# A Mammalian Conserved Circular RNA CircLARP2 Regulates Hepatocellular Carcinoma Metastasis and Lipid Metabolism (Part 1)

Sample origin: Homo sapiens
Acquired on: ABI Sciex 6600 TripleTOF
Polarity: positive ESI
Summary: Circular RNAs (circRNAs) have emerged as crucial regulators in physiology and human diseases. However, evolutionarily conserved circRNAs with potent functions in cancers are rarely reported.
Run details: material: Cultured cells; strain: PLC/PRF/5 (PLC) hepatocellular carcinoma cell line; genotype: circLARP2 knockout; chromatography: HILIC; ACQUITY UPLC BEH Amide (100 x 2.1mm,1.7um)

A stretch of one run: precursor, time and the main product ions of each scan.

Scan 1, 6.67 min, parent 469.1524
strong (>30%): 469.152 243.092 123.047
medium (5-30%): 349.111 312.115 266.077 244.116 243.109 226.066 143.029

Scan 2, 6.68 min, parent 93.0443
strong (>30%): 93.041 66.031 65.833 56.049

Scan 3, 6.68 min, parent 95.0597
strong (>30%): 95.058 78.033 68.044 54.033 42.035 41.036

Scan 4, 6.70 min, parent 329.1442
strong (>30%): 197.107 180.072 151.090 136.087 134.068 98.982
medium (5-30%): 156.079 114.054 109.077 84.055

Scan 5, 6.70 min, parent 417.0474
strong (>30%): 241.998
medium (5-30%): 223.988 220.029 220.010 203.144 141.103 126.976 116.993 70.068 46.065

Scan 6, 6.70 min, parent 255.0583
strong (>30%): 156.023 140.974 140.033 123.050 110.069 84.086 84.074 72.078

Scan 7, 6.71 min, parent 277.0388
strong (>30%): 199.069 187.039 148.067 148.055 132.013 130.054 130.044 102.060 84.043 60.045

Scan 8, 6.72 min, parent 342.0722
strong (>30%): 213.031 201.045 201.025 134.051 110.064 72.043

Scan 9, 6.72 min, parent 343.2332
strong (>30%): 215.145 150.107 150.099 147.108 101.109 101.100 95.059 84.080 70.069 70.066

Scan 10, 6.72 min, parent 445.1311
strong (>30%): 429.178 325.069 310.125 272.153 229.119 224.141 200.137 183.143 175.120 139.034

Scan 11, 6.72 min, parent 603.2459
strong (>30%): 504.164 458.247 457.204 457.171 447.961 389.154 337.164 337.140 289.091 70.066

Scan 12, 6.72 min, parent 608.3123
strong (>30%): 608.314
medium (5-30%): 591.282 488.294 461.016 460.992
weak (<5%): 488.260 428.232 405.205 222.030 195.088

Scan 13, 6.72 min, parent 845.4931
strong (>30%): 845.491
weak (<5%): 717.376 499.025 439.086 348.067

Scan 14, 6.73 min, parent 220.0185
strong (>30%): 174.066 157.076 133.078 117.054 104.999 104.984 94.068 72.081 62.979 56.050

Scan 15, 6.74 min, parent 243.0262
strong (>30%): 197.105 179.096 151.101 111.081 110.073 98.987 81.048 81.039 80.972 69.046

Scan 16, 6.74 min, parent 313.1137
strong (>30%): 152.085 110.072
weak (<5%): 295.119 180.066 156.064 122.065 95.062 95.054

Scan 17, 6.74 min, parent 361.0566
strong (>30%): 214.007
medium (5-30%): 286.155 215.106 170.000 134.055
weak (<5%): 97.996 88.022 86.093 72.078 70.063

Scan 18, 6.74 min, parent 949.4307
strong (>30%): 946.503 917.065 875.982 844.495 844.433 808.138 789.318

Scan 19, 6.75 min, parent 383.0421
strong (>30%): 214.005 192.028
medium (5-30%): 294.123 253.984 236.099 191.987 184.015 183.967 174.992 129.030

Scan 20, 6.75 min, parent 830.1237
strong (>30%): 830.133 483.073 483.039
medium (5-30%): 461.082 435.187 435.155 271.039

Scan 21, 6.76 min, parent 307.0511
strong (>30%): 187.041 162.005 118.019 102.054 74.057 59.060

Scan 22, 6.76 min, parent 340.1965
strong (>30%): 281.126 239.119 235.118 193.111 138.051 136.071 136.059

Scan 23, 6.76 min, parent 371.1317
strong (>30%): 245.011 231.123 175.120 171.995 170.011 156.083 136.059 116.066 97.028 70.067

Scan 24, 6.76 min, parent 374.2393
strong (>30%): 204.135 183.107 129.094 115.088 104.103 84.080 72.080

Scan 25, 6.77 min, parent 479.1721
strong (>30%): 461.233

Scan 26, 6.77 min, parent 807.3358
strong (>30%): 702.712 702.683 702.347 203.084

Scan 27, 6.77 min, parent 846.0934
strong (>30%): 691.171 682.822 586.797 499.019 465.231

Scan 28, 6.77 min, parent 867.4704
strong (>30%): 216.009

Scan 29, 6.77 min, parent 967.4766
strong (>30%): 967.534 967.477 967.372
medium (5-30%): 967.927 967.897 967.700 967.582 967.280 967.189 966.944

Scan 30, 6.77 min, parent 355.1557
strong (>30%): 250.109 250.091 227.069 208.000 200.046 200.006 199.986 136.061
medium (5-30%): 97.033 58.065

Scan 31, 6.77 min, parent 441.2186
strong (>30%): 320.047 320.030 320.014 294.082 258.110 249.090 180.098 175.115

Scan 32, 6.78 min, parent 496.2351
strong (>30%): 496.238
medium (5-30%): 399.206 399.189 381.173 381.126 359.229 333.956 271.086 104.107 70.065

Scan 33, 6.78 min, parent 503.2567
strong (>30%): 354.067 300.149

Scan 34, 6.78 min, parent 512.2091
strong (>30%): 415.149 397.148 136.069 136.058 133.084 89.095

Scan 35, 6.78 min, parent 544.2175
strong (>30%): 544.222
medium (5-30%): 397.013 388.971

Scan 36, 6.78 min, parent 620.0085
strong (>30%): 576.347 575.996 567.301 544.304 381.189 326.145 229.096 201.106 104.057 70.061

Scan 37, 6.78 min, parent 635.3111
strong (>30%): 500.046 306.053 288.038 112.047
medium (5-30%): 617.086 482.051 482.033 386.003 288.057 136.056

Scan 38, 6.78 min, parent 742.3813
strong (>30%): 742.370 710.078 363.007 136.077

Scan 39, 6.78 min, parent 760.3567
strong (>30%): 760.362
medium (5-30%): 86.092

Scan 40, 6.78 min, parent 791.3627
strong (>30%): 773.328 623.266 623.235 409.147

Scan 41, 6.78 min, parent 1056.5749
strong (>30%): 791.349

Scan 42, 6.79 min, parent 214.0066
strong (>30%): 111.075 110.069 59.057
medium (5-30%): 156.078 93.042

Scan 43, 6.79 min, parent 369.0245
strong (>30%): 214.017 199.996 170.005
medium (5-30%): 351.997 325.085 252.062 252.042 200.052 167.981 112.089

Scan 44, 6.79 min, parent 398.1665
strong (>30%): 380.158 248.117 230.099 110.070 101.074 70.068
medium (5-30%): 248.126 227.094 217.056 136.064

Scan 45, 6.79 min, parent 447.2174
strong (>30%): 343.028 343.002

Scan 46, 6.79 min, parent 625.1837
strong (>30%): 607.181 582.286 355.274 221.072

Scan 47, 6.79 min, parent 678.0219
strong (>30%): 625.159 603.282 462.269 219.106 191.120

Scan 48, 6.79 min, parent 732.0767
strong (>30%): 732.069
medium (5-30%): 678.335 597.051

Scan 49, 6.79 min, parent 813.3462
strong (>30%): 272.163

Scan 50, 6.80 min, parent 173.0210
strong (>30%): 98.983

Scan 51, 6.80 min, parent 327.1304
strong (>30%): 233.028 215.034 195.086 156.069 110.069 98.995 98.991 77.033

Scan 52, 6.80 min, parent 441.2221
strong (>30%): 320.039 252.147 249.086 197.121 195.005 175.118 175.103 158.089 116.073 70.065

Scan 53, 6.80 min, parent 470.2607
strong (>30%): 213.130 213.109
medium (5-30%): 470.264 373.130

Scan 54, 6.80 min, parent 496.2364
strong (>30%): 496.232 399.211 399.183
medium (5-30%): 478.236 381.203 381.156

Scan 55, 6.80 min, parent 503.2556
strong (>30%): 503.253 461.218 70.062

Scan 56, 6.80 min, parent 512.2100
strong (>30%): 512.204 397.147
medium (5-30%): 133.086 89.059

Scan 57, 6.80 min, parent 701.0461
strong (>30%): 564.035 500.061 482.026 350.023 178.056

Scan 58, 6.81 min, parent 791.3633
strong (>30%): 791.372
weak (<5%): 788.927 623.294 623.259

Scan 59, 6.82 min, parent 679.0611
strong (>30%): 679.059 649.106 544.018 428.046 350.044 349.999
medium (5-30%): 392.025 374.013 310.013 183.147

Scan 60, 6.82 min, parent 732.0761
strong (>30%): 732.080
medium (5-30%): 483.020
